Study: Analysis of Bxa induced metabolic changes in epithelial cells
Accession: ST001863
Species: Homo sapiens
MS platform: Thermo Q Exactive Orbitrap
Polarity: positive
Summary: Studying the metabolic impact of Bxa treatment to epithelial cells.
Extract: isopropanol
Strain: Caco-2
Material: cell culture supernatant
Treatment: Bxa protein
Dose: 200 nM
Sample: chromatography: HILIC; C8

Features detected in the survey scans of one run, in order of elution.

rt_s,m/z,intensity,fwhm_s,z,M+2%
526,268.961,8.0e4,9,1,-
526,364.931,5.2e4,7,-,-
526,382.929,3.1e4,4,-,-
526,410.924,2.4e4,4,-,-
526,423.955,2.3e4,4,-,-
526,216.000,2.0e4,8,-,-
526,82.014,1.2e5,8,-,-
526,286.959,4.9e4,5,-,-
526,244.998,2.4e4,6,-,-
526,382.941,2.3e4,7,-,-
526,287.960,1.8e4,5,-,-
526,73.532,1.1e5,6,-,-
526,100.024,1.0e5,6,1,14
526,82.537,6.0e4,6,-,-
526,314.954,4.7e4,5,-,-
526,355.980,3.5e4,5,1,41
526,268.948,3.2e4,4,-,-
526,309.975,3.2e4,4,1,73
526,142.035,2.2e4,8,-,-
526,316.951,1.8e4,4,1,-
527,250.950,1.4e5,8,1,28
527,146.030,1.0e5,9,-,-
527,384.925,1.8e4,6,-,-
527,332.964,1.7e4,4,-,-
527,291.977,5.2e4,9,-,-
527,270.958,2.5e4,7,-,-
527,365.932,2.0e4,7,-,-
527,288.956,1.9e4,5,-,-
527,166.053,5.3e4,6,-,-
527,125.038,2.2e4,7,-,-
528,323.091,5.1e4,8,-,-
528,533.341,1.8e4,6,-,-
528,239.016,3.2e4,9,-,-
530,132.102,1.6e5,2,-,-
530,112.006,1.6e5,6,-,-
530,148.133,2.6e4,3,-,-
531,318.938,4.0e4,11,-,-
531,248.149,3.3e4,4,-,-
531,372.319,1.8e4,30,-,-
531,130.050,7.8e4,18,-,-
531,132.102,1.4e5,2,-,-
532,125.986,1.4e5,2,-,-
535,203.081,1.1e5,27,-,-
535,380.908,1.9e4,6,-,-
536,353.947,1.9e4,6,1,30
536,302.135,2.5e4,4,-,-
536,555.354,1.8e4,6,-,-
536,266.928,7.3e4,10,1,-
536,240.967,2.8e4,9,-,-
536,334.915,2.5e4,9,-,-
537,216.951,4.8e4,9,-,-
537,257.977,3.8e4,9,1,-
537,346.909,1.7e4,8,-,-
538,396.886,2.7e4,9,1,21
538,119.090,1.1e5,3,-,-
538,241.964,3.3e4,9,-,-
538,328.898,2.1e4,9,-,-
539,138.055,9.9e4,4,1,-
539,152.947,8.3e4,4,-,-
539,118.084,1.7e4,2,-,-
539,296.046,5.8e4,13,-,-
539,369.925,2.5e4,8,-,-
539,90.526,2.0e4,9,-,-
540,132.102,1.5e5,9,-,-
540,129.979,4.6e4,20,-,-
540,102.970,2.6e4,10,-,-
540,298.042,2.2e4,20,-,-
540,362.886,2.2e4,6,-,-
540,273.917,1.9e4,16,-,-
541,97.991,2.5e4,10,-,-
541,282.905,1.5e5,19,-,-
541,214.918,1.9e5,6,-,-
541,232.928,1.4e5,8,-,-
541,245.150,6.8e4,4,1,-
541,344.876,4.7e4,15,-,-
541,70.013,2.7e4,9,-,-
541,474.834,2.3e4,13,-,-
541,480.851,1.9e4,6,-,-
541,273.955,1.8e4,7,-,-
542,132.102,1.3e5,6,-,-
542,152.947,9.2e4,9,-,-
542,81.520,5.7e4,16,-,-
542,140.068,8.6e4,2,-,-
542,189.135,4.5e4,3,1,-
543,385.902,2.4e4,15,-,-
543,156.042,7.4e4,2,-,-
544,118.007,1.7e4,4,-,-
545,202.039,5.2e4,5,-,-
545,235.165,1.7e5,3,1,-
546,156.042,9.6e4,3,-,-
546,74.096,6.8e4,2,-,-
547,309.138,5.4e4,4,1,-
547,286.140,2.4e4,5,-,-
548,139.098,2.8e4,4,-,-
549,158.027,1.0e5,28,-,-
549,162.112,1.5e5,5,-,-
549,128.019,1.1e5,1,-,-
549,152.947,8.1e4,2,-,-
549,220.935,5.4e4,11,-,-
549,418.880,1.8e4,9,-,-
550,296.046,6.9e4,9,1,-
550,350.893,5.6e4,18,-,-
550,412.863,3.4e4,14,-,-
550,255.047,2.9e4,9,-,-
550,132.102,1.4e5,2,-,-
550,265.177,1.2e5,7,1,-
551,128.019,9.6e4,4,-,-
551,288.922,3.0e4,10,-,-
551,74.096,1.0e5,8,-,-
551,158.027,1.0e5,2,-,-
551,124.087,1.8e4,10,-,-
552,430.918,2.5e4,6,-,-
552,130.159,2.1e4,11,-,-
552,269.063,2.0e4,6,-,-
553,132.102,1.5e5,9,-,-
553,307.148,7.3e4,4,1,-
553,285.166,2.8e4,4,-,-
554,162.112,1.2e5,2,-,-
554,278.978,6.8e4,6,-,-
554,296.989,3.7e4,4,-,-
554,250.178,2.5e4,9,-,-
554,242.031,1.8e4,3,-,-
554,263.013,7.0e4,6,-,-
554,320.005,4.2e4,6,-,-
554,284.995,2.0e4,5,-,-
555,74.096,9.3e4,4,-,-
555,300.960,2.6e4,5,-,-
555,255.155,1.2e5,3,1,-
555,171.084,2.1e4,10,-,-
556,309.138,2.1e4,4,-,-
556,367.183,8.7e4,2,1,-
556,162.112,8.7e4,3,-,-
556,175.113,5.3e4,2,-,-
556,411.012,1.8e4,2,-,-
557,116.071,7.9e4,3,-,-
557,175.122,6.0e4,2,-,-
557,281.054,5.2e4,9,-,-
557,158.092,1.4e5,2,-,-
557,175.113,1.2e5,3,-,-
557,437.258,5.9e4,8,1,-
558,175.123,1.5e5,4,-,-
558,157.108,5.0e4,2,-,-
558,219.083,2.9e4,10,-,-
558,409.160,2.8e4,7,-,-
558,343.024,3.7e4,8,-,-
558,583.272,2.1e4,6,-,-
559,158.092,1.9e5,1,-,-
559,116.071,1.4e5,3,-,-
559,387.178,1.3e5,5,1,-
559,132.077,3.1e4,7,-,-
559,277.082,2.4e4,8,-,-
559,561.290,7.6e4,4,1,-
559,203.081,7.2e4,3,-,-
559,157.108,6.0e4,4,1,-
559,213.066,3.0e4,5,-,-
559,735.401,2.7e4,4,1,-
559,174.401,1.9e4,3,-,-
559,175.841,1.9e4,3,-,-
559,130.097,1.9e5,6,1,-
559,179.090,5.3e4,7,1,-
559,243.094,4.3e4,6,-,-
559,697.454,4.2e4,3,1,-
560,523.343,1.9e5,4,1,-
560,545.325,7.7e4,5,1,-
560,350.228,5.6e4,5,-,-
560,241.061,5.1e4,6,1,-
560,719.436,3.1e4,5,1,-
560,339.149,3.0e4,4,1,-
560,213.075,2.7e4,6,-,-
560,254.093,2.1e4,6,-,-
561,189.135,1.9e5,2,-,-
561,143.997,1.1e5,2,-,-
561,127.098,1.8e4,11,-,-
562,363.247,2.1e4,4,-,-
563,157.080,9.1e4,2,-,-
563,176.116,1.9e5,10,-,-
563,409.205,3.3e4,9,-,-
563,322.155,2.3e4,4,-,-
563,542.247,2.4e4,4,1,-
563,148.043,2.1e4,4,-,-
564,84.960,1.6e5,4,-,-
564,74.096,7.0e4,5,-,-
564,143.997,1.2e5,6,-,-
564,178.058,1.1e5,2,-,-
565,367.183,3.7e4,11,-,-
565,368.136,3.1e4,6,1,-
565,156.080,2.0e4,4,-,-
566,132.102,1.1e5,11,-,-
566,304.138,7.6e4,4,2,-
566,156.073,2.1e4,2,-,-
566,352.171,2.0e4,7,-,-
566,282.905,1.9e4,8,-,-
566,323.982,1.7e4,7,-,-
566,607.269,3.9e4,3,1,-
566,298.053,2.2e4,7,-,-
566,374.153,1.7e4,7,-,-
566,156.073,2.0e4,4,-,-
567,84.960,1.4e5,3,-,-
567,245.150,4.3e4,5,1,-
567,349.094,2.1e4,6,1,-
567,240.029,1.5e5,8,-,-
568,156.080,2.8e4,12,-,-
568,262.011,3.6e4,7,-,-
568,217.050,3.3e4,4,-,-
568,200.041,4.3e4,9,-,-
568,221.124,3.5e4,8,-,-
569,143.997,1.2e5,4,1,-
569,628.279,2.1e4,6,-,-
569,158.081,1.9e4,11,-,-
569,610.268,2.5e4,6,-,-
570,314.643,1.8e4,4,-,-
570,571.257,3.6e4,4,1,-
570,111.055,3.4e4,8,-,-
571,157.074,4.6e4,11,-,-
571,169.133,4.4e4,4,-,-
571,340.130,2.8e4,6,-,-
571,115.087,9.3e4,6,1,-
571,70.065,2.6e4,7,-,-
571,486.235,4.0e4,8,-,-
572,175.115,5.2e4,6,-,-
573,530.199,2.6e4,6,-,-
573,194.033,2.5e4,9,-,-
573,496.245,2.3e4,2,2,-
573,415.210,6.1e4,3,-,-
573,683.306,5.3e4,4,1,-
573,185.069,4.7e4,5,-,-
573,437.192,3.5e4,4,2,-
573,661.324,3.5e4,3,1,-
573,404.219,3.1e4,3,2,-
573,521.737,2.8e4,4,-,-
573,514.726,2.7e4,5,-,-
573,430.682,2.5e4,4,2,-
573,492.744,2.4e4,3,2,-
574,689.323,5.6e4,4,1,-
574,602.270,2.5e4,4,2,-
574,525.717,2.4e4,4,2,-
574,511.718,2.2e4,3,2,-
574,522.709,2.1e4,4,2,-
574,515.219,2.1e4,4,1,-
574,477.773,2.1e4,3,-,-
574,429.209,2.0e4,4,-,-
574,605.279,1.8e4,3,2,-
574,331.166,1.4e5,5,1,-
574,488.262,1.3e5,3,2,-
574,510.244,1.2e5,3,2,-
574,521.235,1.1e5,4,1,-
574,645.359,1.0e5,3,1,-
574,667.341,8.7e4,3,1,-
574,353.148,3.6e4,4,-,-
574,580.288,3.0e4,3,2,-
574,215.088,2.9e4,6,-,-
574,315.188,2.7e4,4,-,-
574,226.086,2.6e4,7,-,-
574,112.075,2.2e4,4,-,-
574,440.200,2.1e4,4,2,-
574,418.218,1.9e4,3,2,-
574,692.269,1.9e4,4,-,-
574,101.107,1.8e4,5,-,-
574,203.150,1.8e4,5,-,-
574,191.077,1.4e5,6,-,-
574,426.201,7.5e4,3,2,-
574,293.219,7.5e4,4,1,-
574,315.201,7.1e4,5,1,-
574,359.165,6.7e4,5,-,-
574,499.755,5.9e4,3,2,-
574,507.236,5.1e4,3,2,-
574,623.377,4.6e4,4,1,-
574,518.227,4.2e4,3,2,-
574,337.183,3.2e4,5,1,-
574,508.217,3.1e4,7,1,-
574,591.279,2.7e4,3,2,-
574,503.735,2.7e4,4,2,-
574,415.711,2.5e4,3,-,-
574,441.673,1.9e4,4,-,-
574,527.252,1.8e4,6,-,-
574,524.245,1.8e4,3,-,-
575,541.236,3.4e4,5,-,-
575,559.246,1.8e4,9,1,-
576,147.116,8.4e4,5,-,-
576,147.117,4.6e4,4,-,-
576,175.115,3.1e4,10,-,-
577,227.137,1.8e4,3,-,-
577,144.102,1.4e5,4,1,-
577,309.166,2.2e4,8,-,-
578,147.077,2.4e4,12,-,-
578,366.151,1.8e4,5,-,-
579,291.185,7.4e4,6,1,-
579,203.139,3.9e4,4,-,-
579,388.177,3.5e4,8,2,-
579,246.156,1.9e4,3,-,-
581,84.960,1.1e5,2,-,-
581,203.081,9.9e4,20,-,-
581,74.096,8.2e4,4,-,-
581,132.102,1.2e5,20,-,-
581,253.047,3.8e4,13,-,-
581,175.124,2.5e4,5,-,-
582,191.139,5.2e4,4,-,-
582,116.071,9.1e4,2,-,-
582,167.013,8.3e4,59,-,-
583,214.918,1.8e4,38,-,-
583,321.035,1.8e4,10,-,-
583,84.960,1.1e5,3,-,-
583,188.139,2.1e4,4,-,-
584,292.198,5.6e4,6,1,-
584,170.081,1.5e5,11,-,-
584,203.150,9.6e4,1,-,-
584,143.997,9.4e4,8,1,-
585,296.046,4.0e4,6,-,-
585,325.161,2.3e4,5,-,-
586,257.197,1.9e4,3,-,-
588,130.086,1.5e5,11,-,-
589,264.849,1.8e4,5,-,-
589,266.105,4.5e4,4,-,-
589,382.191,2.0e4,6,1,-
590,163.098,3.1e4,4,1,-
590,265.376,2.1e4,4,-,-
590,266.109,1.0e5,2,-,-
590,161.128,6.8e4,1,-,-
590,178.086,5.4e4,6,1,-
590,146.044,6.6e4,5,-,-
590,81.045,4.8e4,5,-,-
590,123.068,4.2e4,5,-,-
591,266.459,1.8e4,5,-,-
591,263.775,1.8e4,5,-,-
591,161.128,1.4e5,1,-,-
591,170.118,5.2e4,5,-,-
592,265.105,1.1e5,1,-,-
592,161.128,1.6e5,3,1,-
592,265.130,2.4e4,3,-,-
594,147.113,1.8e5,5,-,-
594,458.690,3.2e4,7,-,-
594,132.102,1.2e5,4,-,-
595,467.695,6.5e4,6,2,-
595,170.081,1.3e5,5,-,-
595,163.133,1.3e5,23,-,-
595,84.960,9.7e4,13,-,-
595,241.155,8.6e4,29,1,-
596,204.147,2.7e4,5,-,-
597,143.997,8.3e4,5,-,-
597,203.081,1.1e5,2,-,-
597,249.096,2.8e4,5,-,-
598,152.071,2.0e4,40,-,-
598,255.944,2.6e4,33,-,-
599,158.027,1.2e5,26,-,-
599,152.947,2.9e4,54,-,-
599,170.081,1.5e5,5,-,-
600,171.149,8.0e4,7,-,-
600,122.081,4.9e4,183,-,-
600,122.071,1.4e5,7,-,-
600,388.177,1.8e4,19,-,-
601,132.102,1.3e5,6,-,-
601,184.986,2.4e4,72,-,-
601,158.027,1.1e5,2,-,-
601,510.194,2.2e4,6,-,-
602,171.149,1.1e5,3,1,-
602,130.086,8.0e4,19,-,-
603,170.081,1.5e5,3,-,-
603,132.102,1.2e5,2,-,-
604,178.086,3.1e4,4,-,-
604,158.027,1.3e5,3,-,-
604,147.113,9.7e4,3,-,-
605,163.133,1.4e5,5,-,-
605,132.102,1.3e5,6,-,-
605,282.905,3.0e4,42,-,-
606,170.081,1.5e5,9,-,-
607,482.405,2.7e4,173,-,-
607,140.962,1.8e4,50,-,-
608,158.027,1.2e5,3,-,-
609,180.087,2.5e4,363,-,-
609,148.097,1.8e4,8,-,-
611,132.102,1.1e5,2,-,-
611,158.027,1.3e5,3,-,-
612,156.077,9.6e4,6,-,-
612,175.119,1.6e5,7,-,-
612,203.081,1.2e5,21,-,-
612,84.960,9.6e4,13,-,-
612,124.087,2.4e4,21,-,-
613,262.180,3.0e4,126,-,-
613,288.922,4.5e4,41,-,-
614,163.133,1.5e5,5,-,-
614,170.081,1.3e5,3,1,-
614,158.027,1.3e5,2,-,-
614,144.982,5.3e4,25,-,-
615,86.096,5.4e4,335,-,-
615,220.935,4.1e4,41,-,-
616,170.081,1.4e5,3,-,-
616,166.086,4.0e4,233,-,-
616,317.325,2.3e4,125,-,-
616,171.186,1.9e4,86,-,-
617,132.102,1.3e5,11,-,-
617,289.293,5.4e4,192,-,-
617,223.988,2.6e4,182,-,-
619,296.046,8.7e4,33,-,-
619,175.119,1.1e5,2,-,-
619,491.247,2.7e4,4,1,-
620,170.081,1.3e5,3,-,-
620,74.096,1.1e5,34,-,-
620,350.893,1.8e4,35,-,-
620,330.300,2.6e4,174,-,-
621,158.027,1.2e5,7,-,-
